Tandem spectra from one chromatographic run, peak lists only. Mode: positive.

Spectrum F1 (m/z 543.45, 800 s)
[525.09, 1.000]  [526.12, 0.714]  [381.02, 0.671]  [524.06, 0.659]  [483.06, 0.578]  [499.12, 0.277]  [498.05, 0.243]  [363.12, 0.215]  [484.12, 0.175]  [475.02, 0.167]  [500.20, 0.159]  [458.91, 0.136]  [495.99, 0.123]  [496.97, 0.121]  [396.05, 0.114]  [481.23, 0.112]  [527.22, 0.105]  [470.07, 0.099]

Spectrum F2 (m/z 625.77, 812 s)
[351.26, 1.000]  [607.33, 0.984]  [606.35, 0.428]  [369.22, 0.359]  [608.33, 0.221]  [352.23, 0.175]  [333.22, 0.092]  [350.31, 0.074]  [323.25, 0.064]  [370.27, 0.057]  [324.25, 0.055]  [349.24, 0.050]  [368.29, 0.029]  [305.26, 0.023]  [589.43, 0.023]  [341.25, 0.023]

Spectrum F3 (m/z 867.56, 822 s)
[807.18, 1.000]  [848.08, 0.772]  [849.10, 0.744]  [705.15, 0.485]  [836.34, 0.286]  [850.29, 0.261]  [820.66, 0.250]  [819.88, 0.186]  [687.21, 0.175]  [808.26, 0.171]  [842.84, 0.157]  [843.61, 0.155]  [830.46, 0.154]  [821.45, 0.142]  [837.11, 0.128]  [786.15, 0.127]  [845.41, 0.126]  [822.15, 0.123]

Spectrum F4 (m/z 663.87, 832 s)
[349.21, 1.000]  [645.29, 0.771]  [367.21, 0.418]  [646.31, 0.262]  [350.23, 0.192]  [377.26, 0.152]  [331.25, 0.126]  [368.21, 0.076]  [395.25, 0.064]  [378.35, 0.038]  [307.35, 0.034]  [644.21, 0.034]  [303.23, 0.032]  [332.25, 0.028]  [627.06, 0.023]  [618.27, 0.020]

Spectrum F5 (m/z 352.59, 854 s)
[333.21, 1.000]  [114.91, 0.766]  [306.22, 0.438]  [334.22, 0.318]  [115.88, 0.248]  [309.22, 0.204]  [254.18, 0.138]  [280.21, 0.115]  [307.28, 0.107]  [272.04, 0.093]  [237.11, 0.088]  [335.20, 0.081]  [310.25, 0.070]  [236.22, 0.061]  [305.24, 0.031]  [238.26, 0.031]  [281.30, 0.030]  [324.18, 0.028]

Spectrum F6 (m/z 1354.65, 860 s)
[1293.30, 1.000]  [1233.24, 0.694]  [1191.32, 0.660]  [1294.40, 0.545]  [1334.68, 0.343]  [1234.41, 0.326]  [1335.48, 0.318]  [1192.37, 0.303]  [1029.31, 0.300]  [649.47, 0.254]  [623.51, 0.240]  [1336.19, 0.214]  [730.35, 0.210]  [1235.37, 0.198]  [1295.52, 0.196]  [637.56, 0.182]  [663.56, 0.163]  [1173.37, 0.147]

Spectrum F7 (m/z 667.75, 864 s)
[648.36, 1.000]  [352.27, 0.577]  [351.28, 0.464]  [649.41, 0.303]  [631.37, 0.204]  [370.27, 0.197]  [369.28, 0.168]  [349.26, 0.153]  [385.25, 0.093]  [353.26, 0.089]  [650.40, 0.083]  [419.34, 0.074]  [375.24, 0.069]  [632.40, 0.064]  [630.40, 0.057]  [334.24, 0.056]  [393.24, 0.056]  [367.22, 0.055]

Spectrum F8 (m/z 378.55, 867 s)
[359.24, 1.000]  [114.87, 0.630]  [332.25, 0.496]  [360.25, 0.353]  [335.23, 0.181]  [263.20, 0.178]  [115.88, 0.157]  [350.24, 0.154]  [333.23, 0.145]  [361.22, 0.110]  [280.23, 0.093]  [245.21, 0.082]  [306.27, 0.073]  [336.27, 0.056]  [351.15, 0.045]  [264.26, 0.044]  [290.24, 0.032]  [315.27, 0.028]

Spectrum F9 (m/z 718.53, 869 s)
[563.43, 1.000]  [576.43, 0.306]  [577.44, 0.197]  [575.44, 0.119]  [700.13, 0.059]  [699.02, 0.044]  [701.21, 0.034]  [564.53, 0.025]

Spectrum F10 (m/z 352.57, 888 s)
[333.20, 1.000]  [114.88, 0.758]  [306.24, 0.378]  [334.19, 0.281]  [115.86, 0.219]  [309.24, 0.197]  [280.18, 0.110]  [254.19, 0.108]  [307.26, 0.088]  [335.16, 0.078]  [237.20, 0.076]  [272.03, 0.074]  [310.29, 0.069]  [236.17, 0.052]  [305.28, 0.033]  [324.14, 0.028]  [219.19, 0.028]  [343.85, 0.027]

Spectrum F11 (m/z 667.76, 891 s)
[648.36, 1.000]  [352.27, 0.614]  [351.26, 0.527]  [649.40, 0.332]  [370.25, 0.225]  [631.33, 0.201]  [369.25, 0.178]  [349.26, 0.155]  [353.27, 0.089]  [385.25, 0.086]  [419.31, 0.086]  [650.39, 0.084]  [375.28, 0.072]  [334.24, 0.062]  [632.40, 0.061]  [393.26, 0.059]  [630.38, 0.052]  [367.20, 0.050]

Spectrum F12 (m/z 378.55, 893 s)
[359.26, 1.000]  [114.90, 0.612]  [332.25, 0.476]  [360.28, 0.312]  [335.25, 0.192]  [263.18, 0.165]  [350.28, 0.160]  [115.86, 0.136]  [333.24, 0.131]  [361.21, 0.095]  [280.20, 0.082]  [245.12, 0.068]  [306.17, 0.065]  [336.27, 0.050]  [351.26, 0.049]  [264.26, 0.036]  [290.26, 0.035]  [315.18, 0.033]

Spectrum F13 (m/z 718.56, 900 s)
[563.44, 1.000]  [576.44, 0.339]  [577.44, 0.242]  [575.50, 0.063]  [700.39, 0.041]  [699.55, 0.040]  [698.79, 0.030]  [701.39, 0.029]  [674.27, 0.022]  [564.55, 0.021]

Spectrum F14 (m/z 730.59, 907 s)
[589.43, 1.000]  [575.40, 0.560]  [711.19, 0.203]  [686.24, 0.193]  [595.46, 0.125]  [713.23, 0.106]  [712.37, 0.105]  [711.80, 0.087]  [685.11, 0.083]  [447.36, 0.072]  [615.39, 0.070]  [687.31, 0.063]  [569.18, 0.051]  [671.14, 0.046]  [670.07, 0.044]  [669.18, 0.037]  [699.26, 0.035]  [658.05, 0.034]

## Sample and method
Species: Serratia liquefaciens
Instrument: LTQ FT
Material: microbial culture
Method: flow-probe liquid microjunction sampling, LTQ FT, MS1
Title: 40 Microbial Strains Worldwide Real-Time Metabolomics Using Flow-Probe Raw Thermo Files
